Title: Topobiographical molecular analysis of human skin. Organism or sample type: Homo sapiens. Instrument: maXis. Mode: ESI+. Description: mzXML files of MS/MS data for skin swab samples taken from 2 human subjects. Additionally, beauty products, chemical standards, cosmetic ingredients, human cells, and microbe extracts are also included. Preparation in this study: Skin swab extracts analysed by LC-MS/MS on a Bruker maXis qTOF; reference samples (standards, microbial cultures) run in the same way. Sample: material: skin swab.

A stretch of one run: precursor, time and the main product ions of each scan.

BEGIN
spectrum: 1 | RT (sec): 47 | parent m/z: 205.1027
# 质荷比	相对强度
89.084	6
91.057	6
105.031	9
106.073	7
115.054	20
116.057	6
117.057	12
118.064	28
119.068	6
130.062	13
132.080	9
142.067	8
143.073	16
144.044	6
144.078	17
146.059	29
159.094	12
160.091	6
170.057	11
181.952	6
188.069	100
189.072	11
END

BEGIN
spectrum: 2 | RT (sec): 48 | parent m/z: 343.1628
# 质荷比	相对强度
105.033	65
106.042	6
163.075	100
164.078	16
183.094	13
185.101	6
185.166	5
187.021	7
187.111	5
225.046	6
245.113	6
257.954	6
275.236	5
279.957	5
291.196	9
300.168	7
301.157	5
310.126	5
315.045	5
327.161	6
END

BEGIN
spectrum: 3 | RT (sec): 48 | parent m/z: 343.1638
# 质荷比	相对强度
105.032	43
157.075	5
163.076	100
164.077	9
181.055	5
181.084	5
183.103	12
213.162	5
240.238	7
253.955	6
291.081	6
END

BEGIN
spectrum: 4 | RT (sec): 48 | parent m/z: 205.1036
# 质荷比	相对强度
115.054	18
116.050	5
117.057	22
118.063	20
123.117	5
127.055	5
130.064	10
132.083	6
132.096	6
143.075	14
144.078	7
145.084	5
145.926	5
146.059	31
147.062	5
158.962	8
159.092	6
160.092	7
161.102	5
167.067	5
188.070	100
189.074	17
END

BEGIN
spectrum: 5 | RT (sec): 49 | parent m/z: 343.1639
# 质荷比	相对强度
105.009	6
105.033	41
106.040	10
107.036	5
111.053	5
137.027	5
155.105	5
157.081	8
162.846	5
163.074	100
164.079	27
173.010	5
182.083	5
183.100	10
183.145	5
205.102	5
236.043	6
299.053	5
306.147	5
317.087	6
321.051	5
341.140	6
END

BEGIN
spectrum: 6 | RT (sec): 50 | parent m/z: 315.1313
# 质荷比	相对强度
105.034	36
105.060	6
106.042	6
149.060	100
150.064	17
151.067	7
157.088	7
159.110	7
177.090	6
178.995	6
183.110	14
183.980	7
188.069	6
253.034	6
266.132	7
267.048	6
280.050	7
281.176	6
297.195	7
299.194	6
313.122	7
313.197	6
END

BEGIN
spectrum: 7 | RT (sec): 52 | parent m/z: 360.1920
# 质荷比	相对强度
100.078	2
105.034	22
106.037	3
132.103	2
162.820	2
163.075	100
164.077	17
164.109	2
165.083	2
183.091	2
188.064	2
192.990	2
200.174	2
211.068	2
215.051	2
216.043	2
222.129	2
243.133	3
267.974	2
278.097	2
301.202	2
317.246	2
END

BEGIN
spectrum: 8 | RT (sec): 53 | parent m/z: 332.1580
# 质荷比	相对强度
82.933	4
88.045	4
105.033	23
106.038	4
107.038	4
142.068	4
146.070	4
147.963	4
149.060	100
150.062	14
151.070	4
154.093	4
171.033	4
197.919	4
209.108	4
217.077	4
224.000	4
233.071	4
243.230	4
247.013	6
315.203	4
316.162	5
END

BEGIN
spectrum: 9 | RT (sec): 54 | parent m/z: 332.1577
# 质荷比	相对强度
101.035	2
105.033	20
106.036	2
132.082	2
136.075	2
137.030	2
142.070	2
149.059	100
150.063	15
151.067	2
157.079	2
160.991	2
161.009	2
172.108	2
183.112	2
205.093	2
213.141	2
221.113	2
293.266	2
299.101	2
315.095	2
321.664	2
END

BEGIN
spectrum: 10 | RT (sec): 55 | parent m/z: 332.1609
# 质荷比	相对强度
105.034	29
106.033	3
149.060	100
150.062	13
171.077	3
215.178	3
227.177	3
235.088	3
237.222	3
248.136	3
264.079	4
269.095	4
284.047	3
314.254	3
315.160	3
330.198	3
END

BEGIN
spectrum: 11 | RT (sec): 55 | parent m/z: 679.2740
# 质荷比	相对强度
105.072	6
163.077	7
235.997	8
239.059	6
275.088	6
337.104	46
337.163	6
338.109	25
365.134	100
366.139	32
367.137	6
381.233	6
399.047	6
426.157	6
427.282	6
511.549	6
523.445	7
560.043	6
566.006	6
637.521	8
END

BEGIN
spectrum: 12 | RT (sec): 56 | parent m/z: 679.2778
# 质荷比	相对强度
105.037	4
149.063	4
150.062	4
233.080	4
311.896	4
313.204	4
337.104	61
338.111	13
339.109	4
365.134	100
366.138	22
368.132	4
383.987	5
427.122	4
427.278	4
428.265	4
534.259	4
554.410	5
571.008	5
582.564	4
585.669	4
651.549	4
END

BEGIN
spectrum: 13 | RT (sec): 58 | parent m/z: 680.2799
# 质荷比	相对强度
74.955	5
221.025	6
243.103	6
282.942	7
313.204	6
337.103	42
338.108	14
339.102	4
365.134	100
366.138	28
367.133	17
389.065	7
409.099	6
411.827	6
427.110	5
434.037	6
636.021	6
672.417	5
END

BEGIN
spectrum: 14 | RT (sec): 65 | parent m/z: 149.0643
# 质荷比	相对强度
101.065	14
105.034	100
107.052	13
111.043	15
113.059	15
116.936	13
127.052	13
128.951	22
131.973	12
132.003	15
147.078	16
END

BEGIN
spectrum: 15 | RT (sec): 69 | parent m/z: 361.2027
# 质荷比	相对强度
105.033	43
106.034	5
116.043	4
118.063	5
123.040	5
163.076	100
164.077	8
165.080	5
166.079	5
175.113	5
181.044	5
188.071	8
190.960	4
205.100	5
216.060	4
243.206	4
260.114	4
268.105	6
297.168	4
346.086	4
END

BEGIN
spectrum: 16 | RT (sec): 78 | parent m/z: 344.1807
# 质荷比	相对强度
105.011	6
105.034	60
106.038	12
127.134	6
136.070	6
155.985	7
163.076	100
164.077	14
165.091	6
183.100	21
184.103	5
185.082	9
197.072	6
244.068	7
325.111	6
327.089	5
327.172	7
328.255	7
END

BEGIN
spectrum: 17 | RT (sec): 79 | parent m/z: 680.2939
# 质荷比	相对强度
137.062	6
140.110	6
151.031	5
162.042	8
219.052	6
227.024	6
237.117	7
267.138	6
270.019	6
297.137	5
329.203	6
335.190	7
337.104	53
338.105	13
338.178	7
339.108	9
352.119	5
365.136	100
366.142	29
367.138	6
423.292	6
435.281	6
END

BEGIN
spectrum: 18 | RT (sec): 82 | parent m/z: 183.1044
# 质荷比	相对强度
93.068	28
97.969	100
98.965	24
99.046	27
109.065	24
109.099	27
122.034	24
124.893	23
133.033	26
139.077	49
141.957	31
143.960	23
149.026	24
149.063	27
151.004	28
155.067	24
155.104	26
163.069	24
166.094	26
167.034	24
175.071	24
181.081	40
END

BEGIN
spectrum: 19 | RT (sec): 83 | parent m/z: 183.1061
# 质荷比	相对强度
95.045	30
95.085	25
97.032	25
97.968	100
99.043	53
105.070	52
109.065	28
119.013	28
119.048	30
122.041	35
123.042	43
125.091	31
139.111	55
141.959	46
147.079	37
154.059	28
159.969	34
160.033	36
165.053	81
165.090	45
181.083	57
181.129	35
END

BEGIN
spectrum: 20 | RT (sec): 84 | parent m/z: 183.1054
# 质荷比	相对强度
93.071	39
97.969	54
109.065	41
113.966	71
118.045	42
119.083	39
122.034	44
125.061	66
137.096	75
140.051	37
141.957	100
143.996	41
155.107	37
156.074	44
159.969	42
161.062	46
165.092	64
167.032	42
173.036	46
173.101	39
173.795	42
181.159	39
END

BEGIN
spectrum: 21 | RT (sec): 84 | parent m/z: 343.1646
# 质荷比	相对强度
105.034	36
106.039	8
111.016	6
122.061	4
132.998	5
136.072	4
160.986	6
163.075	100
164.075	10
179.005	5
181.083	16
182.082	4
183.100	27
238.018	5
END

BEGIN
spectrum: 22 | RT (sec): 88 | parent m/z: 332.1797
# 质荷比	相对强度
96.050	7
104.931	7
105.034	22
106.039	14
129.103	8
149.059	100
150.067	4
151.111	7
187.084	8
203.136	8
209.002	7
213.081	7
222.067	7
246.117	6
314.321	6
END

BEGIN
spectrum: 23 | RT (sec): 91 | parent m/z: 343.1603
# 质荷比	相对强度
78.086	8
82.107	6
91.056	8
103.011	7
105.034	61
106.038	21
122.034	6
163.075	100
165.082	6
183.099	25
184.109	6
205.057	8
217.035	7
219.099	9
247.047	6
265.089	7
285.174	9
301.161	7
327.050	6
328.854	7
336.174	8
341.261	7
END

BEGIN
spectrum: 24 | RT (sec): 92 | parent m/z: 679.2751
# 质荷比	相对强度
220.083	8
261.112	7
291.074	6
311.184	6
316.128	6
321.068	6
337.105	81
338.100	14
339.108	6
339.240	6
345.302	6
354.099	6
364.908	6
365.133	100
366.140	25
427.271	8
483.023	7
507.115	7
533.322	6
581.778	7
623.352	6
630.971	7
END

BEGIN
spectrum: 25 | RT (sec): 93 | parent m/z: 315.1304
# 质荷比	相对强度
105.034	18
106.040	7
110.972	6
127.886	5
148.915	8
149.029	6
149.060	100
150.060	10
159.072	6
195.076	5
229.985	5
244.084	7
297.072	5
313.130	7
313.197	4
END

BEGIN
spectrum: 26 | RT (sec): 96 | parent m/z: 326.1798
# 质荷比	相对强度
110.069	30
139.114	25
140.035	27
153.051	28
156.074	41
171.061	25
171.098	24
184.152	26
189.052	27
208.169	25
209.089	28
215.943	25
218.049	24
223.135	28
226.995	25
236.174	24
247.237	24
248.083	26
268.264	24
280.161	100
285.276	77
286.279	41
END

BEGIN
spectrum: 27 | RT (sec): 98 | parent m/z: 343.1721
# 质荷比	相对强度
105.033	35
106.036	11
110.033	5
121.068	5
129.108	6
163.075	100
163.122	5
164.079	15
181.089	6
183.102	8
184.107	6
189.047	6
216.040	5
283.050	5
283.143	5
329.171	5
332.227	6
END

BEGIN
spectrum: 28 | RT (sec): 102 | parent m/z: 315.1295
# 质荷比	相对强度
91.864	6
105.034	22
106.033	7
149.060	100
150.063	12
155.072	6
155.102	6
157.079	6
176.041	5
224.036	5
227.171	6
228.014	5
233.181	6
243.107	6
253.176	6
266.184	7
267.057	8
273.099	7
299.018	5
308.178	5
313.200	7
END

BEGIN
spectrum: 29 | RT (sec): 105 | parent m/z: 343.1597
# 质荷比	相对强度
105.034	40
106.036	18
148.055	6
156.074	7
163.075	100
164.078	17
165.073	8
181.045	7
183.032	7
187.067	7
199.025	6
213.083	6
243.013	7
251.092	7
269.020	9
272.085	6
274.155	9
277.076	8
291.112	7
300.192	6
305.163	8
341.181	14
END

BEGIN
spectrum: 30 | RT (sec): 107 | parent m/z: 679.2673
# 质荷比	相对强度
141.968	5
149.063	7
243.105	5
285.040	5
297.133	5
315.089	6
316.086	5
337.103	70
338.103	14
365.136	100
366.140	20
367.139	10
391.150	5
417.142	5
418.060	4
447.029	5
530.167	6
572.016	5
585.520	5
612.075	4
629.189	6
677.386	4
END

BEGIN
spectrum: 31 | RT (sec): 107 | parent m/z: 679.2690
# 质荷比	相对强度
208.936	9
223.016	10
225.040	8
239.120	8
250.012	9
257.105	9
298.994	8
304.122	7
313.088	12
327.150	9
337.105	49
338.107	7
339.102	5
365.136	100
366.140	33
367.146	11
387.138	10
435.041	9
464.127	7
469.329	8
505.178	10
507.012	11
END

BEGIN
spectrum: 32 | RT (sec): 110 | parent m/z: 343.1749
# 质荷比	相对强度
99.991	5
105.034	38
106.038	6
110.069	6
137.013	6
141.112	6
158.115	5
163.075	100
164.081	22
176.128	6
181.049	10
183.075	6
188.080	7
193.051	5
201.019	5
201.050	5
255.059	9
263.108	6
283.121	6
303.051	6
311.233	5
328.154	5
END

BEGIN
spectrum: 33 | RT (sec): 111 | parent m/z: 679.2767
# 质荷比	相对强度
120.081	5
137.060	6
170.947	6
233.086	6
248.033	6
283.056	6
283.110	7
299.156	5
301.164	7
337.105	34
338.097	12
365.064	7
365.134	100
366.141	17
367.138	8
372.149	6
378.196	5
391.052	6
402.036	7
566.219	7
605.579	7
661.034	6
END

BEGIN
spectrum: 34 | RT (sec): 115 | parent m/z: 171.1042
# 质荷比	相对强度
91.054	18
95.047	20
97.028	17
99.042	15
102.023	20
108.087	16
109.027	34
109.060	19
111.078	16
123.082	14
125.060	16
125.093	21
126.031	21
129.024	16
133.062	16
136.091	14
141.053	66
142.027	19
142.058	19
146.040	19
160.072	17
169.049	100
END

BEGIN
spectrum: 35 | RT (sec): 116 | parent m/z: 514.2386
# 质荷比	相对强度
148.064	8
155.105	6
183.120	7
185.089	6
197.047	6
235.090	13
281.146	6
283.143	8
343.995	6
360.123	6
365.137	100
366.139	18
421.842	6
432.183	6
433.189	10
472.224	6
505.120	6
505.209	6
511.176	7
511.297	8
511.432	7
512.232	6
END

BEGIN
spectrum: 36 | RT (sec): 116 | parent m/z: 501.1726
# 质荷比	相对强度
137.056	86
150.057	79
165.056	66
166.087	83
173.127	66
184.134	69
223.092	76
235.103	83
245.138	76
268.088	69
303.120	66
319.066	93
325.656	79
351.180	69
376.111	100
432.126	69
441.355	72
443.316	79
447.849	69
448.085	76
475.982	86
499.176	69
END

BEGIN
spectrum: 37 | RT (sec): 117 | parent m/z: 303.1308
# 质荷比	相对强度
91.057	9
94.042	13
122.035	29
137.060	100
138.062	21
141.053	9
144.054	9
149.065	9
152.068	9
153.022	8
167.066	13
172.072	8
187.032	9
207.091	9
239.013	9
253.097	9
273.116	15
279.169	10
285.282	9
287.137	9
293.137	10
298.043	9
END

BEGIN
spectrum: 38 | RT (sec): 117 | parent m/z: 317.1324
# 质荷比	相对强度
105.032	27
125.058	6
137.025	6
139.046	6
149.060	100
150.062	12
154.064	7
168.068	7
171.098	64
185.081	7
195.067	7
199.182	9
200.104	7
203.068	7
209.079	7
211.019	8
213.104	7
247.072	7
263.089	6
281.083	7
282.107	7
300.188	7
END

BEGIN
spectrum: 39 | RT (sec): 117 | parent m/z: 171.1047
# 质荷比	相对强度
95.046	27
103.038	16
109.027	41
111.006	16
111.044	26
111.081	15
121.048	15
125.062	16
126.033	17
127.036	16
134.037	15
137.095	15
141.054	100
141.154	19
142.057	16
144.950	15
151.074	25
153.127	15
155.030	16
155.106	17
160.074	20
169.049	87
END

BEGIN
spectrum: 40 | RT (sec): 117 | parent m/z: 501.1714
# 质荷比	相对强度
103.056	58
141.058	58
156.079	54
168.076	51
171.030	51
174.987	63
191.081	51
197.011	56
205.108	49
219.040	60
227.058	56
249.004	58
250.170	54
269.138	60
273.090	51
295.094	72
299.142	100
300.144	49
313.088	56
316.068	56
457.290	49
484.287	77
END

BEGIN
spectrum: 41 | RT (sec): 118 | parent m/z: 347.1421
# 质荷比	相对强度
93.034	8
106.035	8
125.059	20
126.059	8
127.042	7
139.040	10
150.001	7
153.055	29
154.063	12
163.072	7
164.077	10
171.097	8
175.124	8
181.052	7
185.080	100
186.087	24
215.065	7
236.065	7
264.105	7
275.111	7
333.217	7
347.143	9
END

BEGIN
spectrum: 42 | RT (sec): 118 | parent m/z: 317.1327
# 质荷比	相对强度
105.034	17
106.037	7
137.073	7
149.060	94
150.064	10
151.065	7
156.074	7
157.030	7
163.074	8
171.067	8
171.099	100
173.131	7
182.124	8
185.076	7
194.059	17
197.079	19
199.179	21
209.086	12
263.087	10
264.087	8
281.107	7
283.100	7
END

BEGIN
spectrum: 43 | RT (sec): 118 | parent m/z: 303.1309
# 质荷比	相对强度
94.044	5
97.105	5
122.035	25
136.971	6
137.059	100
138.062	13
146.058	5
151.038	6
152.064	6
153.071	5
159.095	7
169.067	10
179.059	5
180.013	5
181.066	9
197.058	9
205.092	8
213.093	6
215.028	6
229.069	7
241.091	11
266.957	6
END

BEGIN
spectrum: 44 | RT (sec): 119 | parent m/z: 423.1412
# 质荷比	相对强度
120.065	11
123.046	51
129.070	11
137.065	16
139.039	54
143.050	19
147.048	10
163.061	13
165.054	16
169.057	11
183.059	11
207.032	11
223.097	37
225.110	22
262.074	11
268.088	11
290.138	13
291.084	100
292.095	12
309.086	11
357.045	13
391.214	11
END

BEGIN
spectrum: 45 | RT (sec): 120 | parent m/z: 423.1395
# 质荷比	相对强度
110.096	8
115.052	11
120.092	9
123.045	20
137.025	8
139.039	32
147.043	12
161.062	8
163.039	8
165.055	13
166.060	8
166.092	11
187.111	8
223.096	45
224.107	8
225.111	27
259.098	8
291.085	100
292.091	24
326.166	8
387.173	9
408.103	9
END

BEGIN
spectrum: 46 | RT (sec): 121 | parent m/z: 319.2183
# 质荷比	相对强度
137.055	5
143.105	5
171.099	100
172.099	12
184.163	5
185.076	6
194.050	7
197.081	7
198.083	10
209.081	13
210.050	10
219.099	7
227.089	8
251.087	5
253.113	6
263.091	10
264.091	5
278.137	5
281.107	5
285.121	5
300.192	6
301.123	5
END

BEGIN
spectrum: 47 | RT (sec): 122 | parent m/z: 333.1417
# 质荷比	相对强度
122.038	19
124.053	8
130.093	9
132.112	9
137.060	31
149.060	100
150.065	15
153.024	10
167.071	48
168.071	12
169.049	9
173.065	8
180.047	9
189.031	9
209.074	16
215.132	14
218.076	9
235.769	9
237.087	8
255.107	8
284.047	9
315.217	11
END

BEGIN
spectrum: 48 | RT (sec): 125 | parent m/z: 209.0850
# 质荷比	相对强度
93.072	23
105.033	44
107.077	27
112.087	34
119.088	41
120.078	26
139.079	25
149.061	92
150.091	25
150.108	27
155.067	24
163.105	34
166.079	26
169.124	100
176.044	26
178.997	25
181.084	28
187.059	28
189.123	29
194.055	26
197.011	24
202.050	25
END

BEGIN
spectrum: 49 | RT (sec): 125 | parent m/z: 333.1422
# 质荷比	相对强度
105.034	30
106.042	9
122.037	25
123.043	29
137.060	55
138.062	10
149.061	100
152.063	14
167.069	63
168.074	20
173.130	15
181.087	14
187.103	9
191.106	9
197.065	10
207.046	10
212.048	9
233.148	9
275.127	9
284.111	10
313.194	10
315.768	9
END

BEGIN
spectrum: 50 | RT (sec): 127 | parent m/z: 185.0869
# 质荷比	相对强度
95.085	14
97.064	6
111.044	12
112.046	6
123.048	12
123.081	16
128.963	6
140.045	6
141.089	9
141.956	10
147.076	7
151.075	20
153.055	100
154.062	29
155.070	6
159.969	6
163.115	7
165.092	7
167.108	10
169.083	7
170.055	12
183.103	10
END

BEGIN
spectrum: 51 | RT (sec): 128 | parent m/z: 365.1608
# 质荷比	相对强度
91.054	23
98.971	21
120.081	28
123.047	37
139.053	26
149.068	26
159.092	23
167.071	100
170.051	22
171.100	41
185.081	30
187.051	22
187.102	23
190.068	24
195.090	26
224.131	23
243.104	24
262.988	22
268.072	22
293.143	22
301.164	31
340.148	22
END

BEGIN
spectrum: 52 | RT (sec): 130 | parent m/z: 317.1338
# 质荷比	相对强度
105.034	20
106.039	16
149.059	100
150.063	8
159.111	9
167.072	8
171.099	84
185.080	11
187.105	10
194.055	11
197.081	27
205.116	7
209.079	11
219.102	10
227.088	23
235.099	8
251.087	7
254.112	8
255.109	8
263.089	33
281.101	15
283.159	7
END

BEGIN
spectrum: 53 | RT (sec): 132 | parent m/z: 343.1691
# 质荷比	相对强度
105.035	49
106.036	11
127.071	7
141.100	7
154.061	6
160.117	7
163.075	100
164.078	27
184.163	6
221.128	6
245.858	7
246.145	6
259.069	6
286.075	6
291.199	6
313.098	7
325.164	6
326.170	7
327.201	13
328.195	10
341.186	9
341.231	6
END

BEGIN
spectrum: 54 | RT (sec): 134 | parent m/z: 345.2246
# 质荷比	相对强度
105.034	37
106.039	10
125.059	20
133.083	17
139.041	16
141.099	11
153.053	36
154.060	24
163.075	78
164.077	27
169.096	11
170.058	15
185.081	100
186.085	15
187.106	19
198.091	8
211.074	10
214.120	19
246.144	22
282.180	12
321.150	8
327.202	14
END

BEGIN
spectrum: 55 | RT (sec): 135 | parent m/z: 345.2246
# 质荷比	相对强度
105.033	62
110.037	20
123.043	12
125.058	14
139.037	12
153.057	25
154.059	12
163.074	100
164.078	34
172.137	12
183.080	14
185.081	84
186.085	11
187.106	18
188.114	15
211.073	18
211.144	12
214.115	22
215.104	17
246.143	19
247.130	12
327.203	39
END

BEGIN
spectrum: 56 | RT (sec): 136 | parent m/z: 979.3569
# 质荷比	相对强度
153.061	9
221.045	8
241.089	9
330.102	10
331.024	9
337.155	9
354.021	9
370.976	11
381.179	9
441.137	9
487.051	9
501.162	100
502.158	16
503.276	9
517.140	9
618.284	9
633.155	9
660.236	9
738.736	11
745.731	10
761.268	9
765.554	11
END

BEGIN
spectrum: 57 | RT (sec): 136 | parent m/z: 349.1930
# 质荷比	相对强度
115.053	53
154.064	89
155.033	49
159.077	100
168.079	53
172.103	53
175.150	56
181.003	56
183.002	51
184.058	60
185.079	67
191.059	51
207.080	49
207.123	51
211.074	51
217.049	49
228.053	51
229.105	69
233.007	53
286.926	56
287.088	51
347.278	53
END

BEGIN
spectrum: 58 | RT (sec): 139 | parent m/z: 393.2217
# 质荷比	相对强度
102.051	49
116.069	45
120.081	51
127.071	49
132.973	47
136.079	45
160.986	47
166.079	45
167.077	45
175.121	43
177.124	47
183.074	45
183.142	43
187.857	47
209.080	100
272.101	47
278.183	45
289.143	45
299.128	53
347.652	47
363.879	55
391.079	49
END

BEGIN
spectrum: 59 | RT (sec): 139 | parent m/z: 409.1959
# 质荷比	相对强度
109.040	45
120.081	70
124.039	47
127.114	49
137.000	51
151.040	45
161.026	49
170.069	43
183.066	45
206.088	43
221.080	49
222.049	43
242.177	49
254.065	45
261.147	45
266.190	47
276.167	55
285.177	43
311.692	57
320.160	43
325.684	45
407.188	100
END

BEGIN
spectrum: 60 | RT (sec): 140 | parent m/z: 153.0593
# 质荷比	相对强度
90.022	9
93.033	18
95.047	18
99.044	6
104.021	7
109.065	6
110.010	9
110.036	25
110.976	7
111.007	6
111.040	7
113.057	7
115.030	8
125.059	100
126.063	19
126.098	7
135.084	8
137.092	6
143.050	9
151.043	10
151.070	8
END

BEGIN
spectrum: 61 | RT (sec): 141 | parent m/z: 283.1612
# 质荷比	相对强度
93.034	32
99.050	32
99.887	32
107.089	31
135.074	30
144.066	32
145.050	31
149.133	31
152.034	31
163.087	31
172.062	79
181.052	31
212.080	35
227.075	36
243.053	48
243.162	31
246.126	32
249.147	62
251.090	48
263.124	43
265.141	70
281.141	100
END

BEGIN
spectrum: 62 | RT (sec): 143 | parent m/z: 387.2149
# 质荷比	相对强度
93.071	10
95.085	16
123.079	19
133.084	15
135.112	15
137.095	23
149.096	15
161.133	24
189.125	22
190.129	16
207.138	100
208.143	17
221.145	14
225.149	15
291.157	10
293.106	10
295.125	10
315.160	10
327.125	10
365.125	10
371.227	23
382.870	14
END

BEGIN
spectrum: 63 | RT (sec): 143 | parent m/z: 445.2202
# 质荷比	相对强度
102.089	5
105.070	8
111.041	7
123.080	7
128.064	4
133.065	4
144.098	4
145.060	5
147.084	4
155.102	4
159.078	7
193.085	10
199.112	6
229.123	5
230.119	5
233.111	5
235.138	5
247.130	19
265.144	100
266.145	21
267.148	6
433.917	4
END
